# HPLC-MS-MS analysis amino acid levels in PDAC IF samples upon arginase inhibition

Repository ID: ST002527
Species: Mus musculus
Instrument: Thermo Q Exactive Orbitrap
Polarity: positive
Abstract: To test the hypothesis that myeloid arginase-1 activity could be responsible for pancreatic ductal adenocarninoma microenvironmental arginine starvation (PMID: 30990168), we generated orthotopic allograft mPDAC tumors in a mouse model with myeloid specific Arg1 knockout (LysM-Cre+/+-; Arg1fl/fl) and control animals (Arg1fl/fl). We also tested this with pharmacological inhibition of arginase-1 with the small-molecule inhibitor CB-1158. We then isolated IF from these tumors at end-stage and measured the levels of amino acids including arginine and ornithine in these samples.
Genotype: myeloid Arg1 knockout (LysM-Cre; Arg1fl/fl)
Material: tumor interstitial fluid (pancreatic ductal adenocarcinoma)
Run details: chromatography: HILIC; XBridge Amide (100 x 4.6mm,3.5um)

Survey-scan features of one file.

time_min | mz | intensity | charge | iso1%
4.72 | 270.191 | 1.3e5 | - | -
4.72 | 175.034 | 1.0e5 | - | -
4.72 | 314.217 | 8.8e4 | - | -
4.72 | 193.157 | 6.9e4 | - | -
4.72 | 290.127 | 5.1e4 | - | -
4.72 | 211.105 | 4.2e4 | - | -
4.72 | 301.223 | 3.4e4 | - | -
4.72 | 213.123 | 3.3e4 | - | -
4.72 | 292.123 | 3.3e4 | - | -
4.72 | 411.284 | 3.2e4 | - | -
4.72 | 354.275 | 2.9e4 | - | -
4.72 | 333.334 | 2.8e4 | - | -
4.72 | 169.134 | 2.7e4 | - | -
4.72 | 273.011 | 2.7e4 | - | -
4.74 | 453.209 | 2.0e5 | 1 | 25
4.74 | 432.280 | 2.0e5 | - | -
4.74 | 476.306 | 1.5e5 | 1 | 21
4.74 | 158.165 | 5.5e4 | - | -
4.74 | 369.285 | 3.8e4 | - | -
4.74 | 482.359 | 2.5e4 | - | -
4.77 | 84.044 | 2.9e4 | - | -
4.77 | 226.165 | 2.6e4 | - | -
4.77 | 221.917 | 2.5e4 | - | -
4.77 | 162.076 | 2.4e4 | - | -
4.79 | 192.156 | 4.3e5 | 1 | 15
4.79 | 497.235 | 9.9e4 | - | -
4.79 | 190.144 | 6.9e4 | - | -
4.79 | 393.209 | 5.8e4 | - | -
4.79 | 223.154 | 2.6e4 | - | -
4.81 | 321.131 | 4.5e5 | 1 | 14
4.81 | 261.131 | 4.4e5 | 1 | 11
4.81 | 256.175 | 4.3e5 | - | -
4.81 | 300.201 | 4.2e5 | 1 | 13
4.81 | 365.157 | 4.0e5 | 1 | 17
4.81 | 239.149 | 3.6e5 | - | -
4.81 | 344.227 | 3.4e5 | 1 | 15
4.81 | 409.183 | 3.0e5 | 1 | 17
4.81 | 388.253 | 2.5e5 | 1 | 18
4.81 | 305.157 | 2.3e5 | 1 | 13
4.81 | 301.284 | 1.5e5 | 1 | 21
4.81 | 253.175 | 1.1e5 | - | -
4.81 | 349.183 | 1.0e5 | - | -
4.81 | 184.003 | 8.1e4 | - | -
4.81 | 297.202 | 8.1e4 | - | -
4.81 | 283.175 | 7.2e4 | - | -
4.81 | 253.133 | 4.9e4 | - | -
4.81 | 194.117 | 4.4e4 | - | -
4.81 | 433.283 | 4.2e4 | - | -
4.81 | 354.235 | 3.8e4 | - | -
4.81 | 437.235 | 3.6e4 | - | -
4.81 | 188.857 | 3.5e4 | - | -
4.81 | 213.152 | 3.0e4 | - | -
4.81 | 237.891 | 2.4e4 | - | -
4.84 | 91.058 | 3.6e4 | - | -
4.91 | 180.109 | 6.1e4 | - | -
4.91 | 226.890 | 3.6e4 | - | -
4.91 | 109.076 | 3.5e4 | - | -
4.91 | 327.842 | 2.5e4 | - | -
4.94 | 224.892 | 2.1e5 | - | -
4.94 | 107.967 | 1.0e5 | - | -
4.94 | 325.843 | 8.9e4 | - | -
4.94 | 208.918 | 8.3e4 | - | -
4.94 | 341.817 | 6.7e4 | - | -
4.94 | 302.243 | 6.0e4 | - | -
4.94 | 164.967 | 4.8e4 | - | -
4.94 | 426.795 | 4.2e4 | - | -
4.94 | 81.042 | 3.1e4 | - | -
4.94 | 383.802 | 3.1e4 | - | -
4.94 | 150.112 | 2.6e4 | - | -
4.96 | 209.138 | 6.0e4 | - | -
4.96 | 388.269 | 3.7e4 | - | -
4.96 | 280.096 | 3.6e4 | - | -
4.99 | 467.180 | 4.7e5 | 1 | 17
4.99 | 192.156 | 4.0e5 | - | -
4.99 | 353.232 | 1.8e5 | - | -
4.99 | 114.091 | 1.7e5 | - | -
4.99 | 253.165 | 1.0e5 | - | -
4.99 | 484.206 | 9.3e4 | - | -
4.99 | 192.171 | 6.8e4 | - | -
4.99 | 489.162 | 6.2e4 | - | -
4.99 | 242.864 | 5.0e4 | - | -
4.99 | 113.071 | 3.2e4 | - | -
4.99 | 250.201 | 3.0e4 | - | -
4.99 | 213.160 | 2.9e4 | - | -
5.01 | 453.343 | 4.7e5 | - | -
5.01 | 398.312 | 3.1e5 | 1 | 20
5.01 | 362.241 | 1.7e5 | 1 | 21
5.01 | 192.169 | 1.5e5 | - | -
5.01 | 470.369 | 7.6e4 | 1 | 34
5.01 | 282.851 | 5.8e4 | - | -
5.01 | 148.993 | 5.2e4 | - | -
5.01 | 480.277 | 3.3e4 | - | -
5.01 | 410.821 | 3.0e4 | - | -
5.01 | 79.042 | 2.6e4 | - | -
5.01 | 357.285 | 2.4e4 | - | -
5.04 | 491.299 | 2.1e5 | 1 | 27
5.04 | 192.147 | 8.0e4 | - | -
5.04 | 309.869 | 5.6e4 | - | -
5.04 | 236.166 | 3.7e4 | - | -
5.04 | 284.848 | 2.5e4 | - | -
5.06 | 176.992 | 4.4e4 | - | -
5.13 | 189.052 | 3.2e5 | 1 | 8
5.18 | 173.078 | 2.3e5 | 1 | 7
5.18 | 208.162 | 4.0e4 | - | -
5.18 | 442.769 | 2.4e4 | - | -
5.21 | 208.154 | 4.1e4 | - | -
5.21 | 93.045 | 3.1e4 | - | -
5.21 | 282.169 | 2.6e4 | - | -
5.21 | 140.022 | 2.5e4 | - | -
5.23 | 399.776 | 4.0e4 | - | -
5.23 | 149.071 | 2.5e4 | - | -
5.26 | 286.248 | 1.0e5 | - | -
5.26 | 127.123 | 4.3e4 | - | -
5.26 | 394.352 | 3.6e4 | - | -
5.33 | 436.196 | 2.7e4 | - | -
5.35 | 123.941 | 4.2e5 | - | -
5.35 | 240.866 | 2.3e5 | - | -
5.35 | 141.913 | 1.6e5 | - | -
5.35 | 298.824 | 9.7e4 | - | -
5.35 | 100.039 | 4.4e4 | - | -
5.35 | 300.822 | 4.4e4 | - | -
5.35 | 438.378 | 4.1e4 | - | -
5.35 | 316.796 | 4.0e4 | - | -
5.35 | 419.169 | 3.7e4 | - | -
5.35 | 488.357 | 3.4e4 | - | -
5.35 | 125.939 | 3.4e4 | - | -
5.35 | 356.783 | 2.9e4 | - | -
5.35 | 415.750 | 2.8e4 | - | -
5.35 | 401.773 | 2.4e4 | - | -
5.38 | 314.798 | 7.8e4 | - | -
5.38 | 273.228 | 7.1e4 | - | -
5.38 | 372.757 | 4.6e4 | - | -
5.38 | 374.754 | 3.7e4 | - | -
5.38 | 358.780 | 2.7e4 | - | -
5.41 | 110.060 | 5.2e4 | - | -
5.41 | 86.024 | 3.6e4 | - | -
5.43 | 245.115 | 6.7e4 | - | -
5.43 | 255.832 | 5.0e4 | - | -
5.43 | 349.162 | 4.0e4 | - | -
5.43 | 317.056 | 3.9e4 | - | -
5.43 | 257.829 | 3.5e4 | - | -
5.43 | 183.896 | 2.9e4 | - | -
5.43 | 459.307 | 2.4e4 | - | -
5.46 | 122.081 | 7.3e5 | - | -
5.46 | 144.982 | 3.8e5 | - | -
5.46 | 74.096 | 3.1e5 | - | -
5.46 | 98.919 | 2.3e5 | - | -
5.46 | 170.854 | 1.7e5 | - | -
5.46 | 207.124 | 1.7e5 | - | -
5.46 | 186.828 | 1.5e5 | - | -
5.46 | 116.891 | 1.4e5 | - | -
5.46 | 172.851 | 1.0e5 | - | -
5.46 | 96.044 | 7.6e4 | - | -
5.46 | 82.945 | 7.2e4 | - | -
5.46 | 166.097 | 6.8e4 | - | -
5.46 | 165.114 | 6.2e4 | - | -
5.46 | 230.140 | 5.5e4 | - | -
5.46 | 266.151 | 5.4e4 | - | -
5.46 | 137.948 | 4.8e4 | - | -
5.46 | 328.233 | 4.7e4 | - | -
5.46 | 123.051 | 4.4e4 | - | -
5.46 | 181.170 | 4.3e4 | - | -
5.46 | 215.175 | 3.9e4 | - | -
5.46 | 192.966 | 3.6e4 | - | -
5.46 | 188.958 | 3.6e4 | - | -
5.46 | 190.957 | 3.2e4 | - | -
5.46 | 424.363 | 3.1e4 | - | -
5.46 | 250.178 | 3.0e4 | - | -
5.46 | 229.141 | 2.9e4 | - | -
5.46 | 129.066 | 2.9e4 | - | -
5.46 | 316.920 | 2.8e4 | - | -
5.46 | 226.180 | 2.8e4 | - | -
5.46 | 344.261 | 2.7e4 | - | -
5.46 | 247.094 | 2.7e4 | - | -
5.46 | 125.107 | 2.7e4 | - | -
5.46 | 465.260 | 2.7e4 | - | -
5.46 | 229.199 | 2.5e4 | - | -
5.46 | 452.394 | 2.5e4 | - | -
5.48 | 372.347 | 4.6e5 | 1 | 20
5.48 | 374.362 | 4.3e5 | - | -
5.48 | 356.352 | 1.4e5 | - | -
5.48 | 172.097 | 8.3e4 | - | -
5.48 | 210.196 | 4.9e4 | - | -
5.48 | 248.185 | 4.2e4 | - | -
5.48 | 225.189 | 3.6e4 | - | -
5.50 | 330.336 | 3.0e5 | 1 | 25
5.50 | 270.191 | 2.8e5 | - | -
5.50 | 206.982 | 1.9e5 | - | -
5.50 | 416.285 | 1.6e5 | - | -
5.50 | 460.310 | 1.4e5 | - | -
5.50 | 490.321 | 1.3e5 | - | -
5.50 | 209.138 | 1.2e5 | - | -
5.50 | 138.091 | 8.7e4 | - | -
5.50 | 429.293 | 8.2e4 | - | -
5.50 | 328.320 | 7.8e4 | - | -
5.50 | 481.239 | 7.5e4 | - | -
5.50 | 401.193 | 6.8e4 | - | -
5.50 | 485.220 | 6.3e4 | - | -
5.53 | 174.149 | 4.9e5 | - | -
5.53 | 431.239 | 4.8e5 | - | -
5.53 | 298.346 | 4.7e5 | 1 | 21
5.53 | 288.289 | 3.9e5 | 1 | 17
5.53 | 335.221 | 3.9e5 | 1 | 25
5.53 | 299.161 | 3.5e5 | - | -
5.53 | 326.377 | 2.9e5 | - | -
5.53 | 96.802 | 2.7e5 | - | -
5.53 | 253.164 | 2.5e5 | - | -
5.53 | 317.211 | 2.2e5 | - | -
5.53 | 314.217 | 2.0e5 | - | -
5.53 | 313.321 | 1.9e5 | - | -
5.53 | 476.372 | 1.7e5 | - | -
5.53 | 402.269 | 1.7e5 | - | -
5.53 | 446.293 | 1.6e5 | - | -
5.53 | 282.279 | 1.6e5 | - | -
5.53 | 358.243 | 1.5e5 | - | -
5.53 | 318.279 | 1.4e5 | - | -
5.53 | 401.261 | 1.2e5 | - | -
5.53 | 369.286 | 1.2e5 | - | -
5.53 | 298.274 | 1.1e5 | - | -
5.53 | 379.249 | 1.1e5 | - | -
5.53 | 316.320 | 1.1e5 | - | -
5.53 | 246.152 | 1.0e5 | - | -
5.53 | 352.247 | 9.9e4 | - | -
5.53 | 467.224 | 9.7e4 | - | -
5.53 | 423.198 | 9.6e4 | - | -
5.53 | 469.195 | 9.3e4 | - | -
5.53 | 337.237 | 9.1e4 | - | -
5.53 | 141.102 | 9.0e4 | - | -
5.53 | 193.156 | 9.0e4 | - | -
5.53 | 214.180 | 7.6e4 | - | -
5.53 | 299.200 | 7.2e4 | - | -
5.53 | 408.222 | 6.4e4 | - | -
5.53 | 466.174 | 5.8e4 | - | -
5.53 | 154.086 | 3.7e4 | - | -
5.55 | 365.157 | 7.4e5 | 1 | 12
5.55 | 432.280 | 7.1e5 | 1 | 19
5.55 | 270.315 | 5.9e5 | - | -
5.55 | 409.183 | 5.8e5 | - | -
5.55 | 476.306 | 5.8e5 | 1 | 20
5.55 | 453.209 | 5.8e5 | 1 | 20
5.55 | 402.358 | 5.2e5 | 1 | 30
5.55 | 454.389 | 4.8e5 | 1 | 29
5.55 | 497.235 | 4.4e5 | - | -
5.55 | 302.305 | 4.3e5 | 1 | 23
5.55 | 286.310 | 4.2e5 | 1 | 19
5.55 | 452.373 | 3.9e5 | 1 | 24
5.55 | 214.253 | 3.7e5 | - | -
5.55 | 200.237 | 3.7e5 | - | -
5.55 | 430.390 | 3.5e5 | 1 | 28
5.55 | 422.325 | 3.1e5 | 1 | 31
5.55 | 242.284 | 3.1e5 | - | -
5.55 | 450.358 | 2.9e5 | - | -
5.55 | 314.341 | 2.7e5 | 1 | 29
5.55 | 312.362 | 2.6e5 | - | -
5.55 | 340.393 | 2.5e5 | - | -
5.55 | 371.327 | 2.4e5 | - | -
5.55 | 283.175 | 2.3e5 | - | -
5.55 | 414.357 | 2.3e5 | 1 | 25
5.55 | 446.325 | 1.8e5 | - | -
5.55 | 244.263 | 1.6e5 | - | -
5.55 | 484.436 | 1.5e5 | - | -
5.55 | 372.275 | 1.5e5 | - | -
5.55 | 285.290 | 1.4e5 | - | -
5.55 | 374.326 | 1.4e5 | - | -
5.55 | 480.404 | 1.4e5 | - | -
5.55 | 423.274 | 1.3e5 | 2 | 67
5.55 | 272.294 | 1.3e5 | - | -
5.55 | 467.300 | 1.2e5 | 2 | 62
5.55 | 416.372 | 1.1e5 | - | -
5.55 | 474.357 | 1.1e5 | - | -
5.55 | 140.011 | 1.1e5 | - | -
5.55 | 274.274 | 1.0e5 | - | -
5.55 | 442.388 | 9.7e4 | - | -
5.55 | 472.342 | 9.7e4 | - | -
5.55 | 353.352 | 8.9e4 | - | -
5.55 | 320.294 | 8.8e4 | - | -
5.55 | 335.146 | 7.8e4 | - | -
5.55 | 334.310 | 7.6e4 | - | -
5.55 | 354.274 | 7.6e4 | - | -
5.55 | 399.358 | 7.2e4 | - | -
5.55 | 299.149 | 7.1e4 | - | -
5.55 | 482.420 | 7.0e4 | - | -
5.55 | 445.789 | 6.5e4 | - | -
5.55 | 369.383 | 6.3e4 | - | -
5.55 | 241.191 | 5.9e4 | - | -
5.55 | 319.226 | 5.7e4 | - | -
5.55 | 268.204 | 5.2e4 | - | -
5.55 | 403.208 | 4.9e4 | - | -
5.55 | 415.277 | 4.8e4 | - | -
5.55 | 81.047 | 4.6e4 | - | -
5.55 | 437.235 | 4.4e4 | - | -
5.55 | 146.060 | 4.1e4 | - | -
5.57 | 233.201 | 7.6e5 | 1 | 16
5.57 | 321.131 | 6.9e5 | 1 | 13
5.57 | 67.042 | 2.5e5 | - | -
5.57 | 386.326 | 1.6e5 | - | -
5.57 | 185.165 | 1.5e5 | - | -
5.57 | 191.008 | 1.3e5 | - | -
5.57 | 184.073 | 1.2e5 | - | -
5.57 | 349.182 | 8.5e4 | - | -
5.57 | 186.222 | 6.1e4 | - | -
5.57 | 327.200 | 4.8e4 | - | -
5.57 | 312.325 | 3.6e4 | - | -
5.57 | 83.069 | 2.8e4 | - | -
5.60 | 447.151 | 6.6e5 | 1 | 21
5.60 | 394.295 | 6.4e5 | 1 | 22
5.60 | 261.131 | 2.3e5 | - | -
5.60 | 496.272 | 2.1e5 | 1 | 26
5.60 | 489.314 | 1.6e5 | 2 | 30
5.60 | 305.157 | 1.4e5 | - | -
5.60 | 494.360 | 1.4e5 | - | -
5.60 | 431.177 | 1.3e5 | - | -
5.60 | 318.299 | 1.1e5 | - | -
5.60 | 464.282 | 1.1e5 | 1 | 35
5.60 | 482.293 | 1.0e5 | - | -
5.60 | 288.253 | 9.4e4 | - | -
5.60 | 98.984 | 9.4e4 | - | -
5.60 | 391.188 | 7.8e4 | - | -
5.60 | 197.093 | 7.1e4 | - | -
5.60 | 132.065 | 3.1e4 | - | -
5.62 | 124.052 | 5.1e5 | 1 | 5
5.62 | 467.249 | 4.0e5 | 1 | 16
5.62 | 164.082 | 2.6e5 | - | -
5.62 | 228.173 | 1.1e5 | - | -
5.62 | 133.086 | 1.0e5 | - | -
5.62 | 209.201 | 1.0e5 | - | -
5.62 | 212.938 | 9.7e4 | - | -
5.62 | 423.288 | 9.6e4 | - | -
5.62 | 209.165 | 7.8e4 | - | -
5.62 | 440.309 | 7.0e4 | - | -
5.62 | 270.206 | 6.1e4 | - | -
5.62 | 79.041 | 5.9e4 | - | -
5.65 | 392.279 | 1.5e5 | - | -
5.65 | 119.060 | 1.0e5 | - | -
5.65 | 80.049 | 8.8e4 | - | -
5.65 | 123.038 | 8.0e4 | - | -
5.65 | 196.964 | 7.1e4 | - | -
5.65 | 123.008 | 7.1e4 | - | -
5.65 | 123.046 | 6.0e4 | - | -
5.65 | 299.305 | 6.0e4 | - | -
5.65 | 492.345 | 3.9e4 | - | -
5.65 | 163.133 | 3.6e4 | - | -
5.65 | 82.042 | 3.6e4 | - | -
5.65 | 213.160 | 3.2e4 | - | -
5.65 | 61.048 | 3.1e4 | - | -
5.65 | 338.341 | 2.6e4 | - | -
5.67 | 123.050 | 3.6e5 | - | -
5.67 | 123.059 | 3.2e5 | - | -
5.67 | 206.139 | 2.8e5 | - | -
5.67 | 253.133 | 1.7e5 | - | -
5.67 | 272.185 | 1.6e5 | - | -
5.67 | 185.128 | 1.5e5 | - | -
5.67 | 255.147 | 7.4e4 | - | -
5.67 | 328.259 | 6.5e4 | - | -
5.67 | 66.034 | 5.8e4 | - | -
5.67 | 399.247 | 4.5e4 | - | -
5.69 | 208.154 | 2.3e5 | - | -
5.69 | 472.399 | 7.3e4 | - | -
5.69 | 223.084 | 4.7e4 | - | -
5.69 | 324.264 | 4.2e4 | - | -
5.69 | 225.189 | 3.9e4 | - | -
5.69 | 116.891 | 3.3e4 | - | -
5.69 | 213.064 | 2.7e4 | - | -
5.72 | 343.295 | 6.8e5 | 1 | 18
5.72 | 490.329 | 1.5e5 | - | -
5.72 | 441.331 | 1.4e5 | 1 | 30
5.72 | 161.018 | 1.1e5 | - | -
5.72 | 381.251 | 9.2e4 | - | -
5.72 | 243.182 | 7.0e4 | - | -
5.72 | 365.277 | 3.5e4 | - | -
5.72 | 105.066 | 3.3e4 | - | -
5.72 | 98.071 | 3.2e4 | - | -
5.74 | 176.992 | 4.0e5 | - | -
5.74 | 192.966 | 3.9e5 | - | -
5.74 | 266.173 | 8.5e4 | - | -
5.74 | 488.311 | 7.1e4 | - | -
5.74 | 197.090 | 6.3e4 | - | -
5.74 | 194.964 | 6.2e4 | - | -
5.74 | 358.295 | 4.4e4 | - | -
5.76 | 244.191 | 4.5e5 | 1 | 13
5.76 | 302.243 | 3.0e5 | 1 | 16
5.76 | 464.336 | 2.8e5 | 1 | 32
5.76 | 357.286 | 2.5e5 | - | -
5.76 | 226.180 | 1.9e5 | - | -
5.76 | 282.146 | 1.2e5 | - | -
5.76 | 492.368 | 3.3e4 | - | -
5.76 | 284.056 | 2.9e4 | - | -
5.79 | 368.279 | 6.6e5 | 1 | 22
5.79 | 331.205 | 4.7e4 | - | -
5.79 | 328.230 | 3.7e4 | - | -
5.79 | 166.097 | 3.1e4 | - | -
5.79 | 470.385 | 2.8e4 | - | -
5.79 | 262.074 | 2.7e4 | - | -
5.81 | 298.097 | 7.4e5 | 1 | 11
5.81 | 186.988 | 1.3e5 | - | -
5.81 | 111.055 | 8.8e4 | - | -
5.81 | 303.239 | 5.0e4 | - | -
5.81 | 486.295 | 4.2e4 | - | -
5.81 | 231.035 | 4.1e4 | - | -
5.81 | 266.152 | 3.6e4 | - | -
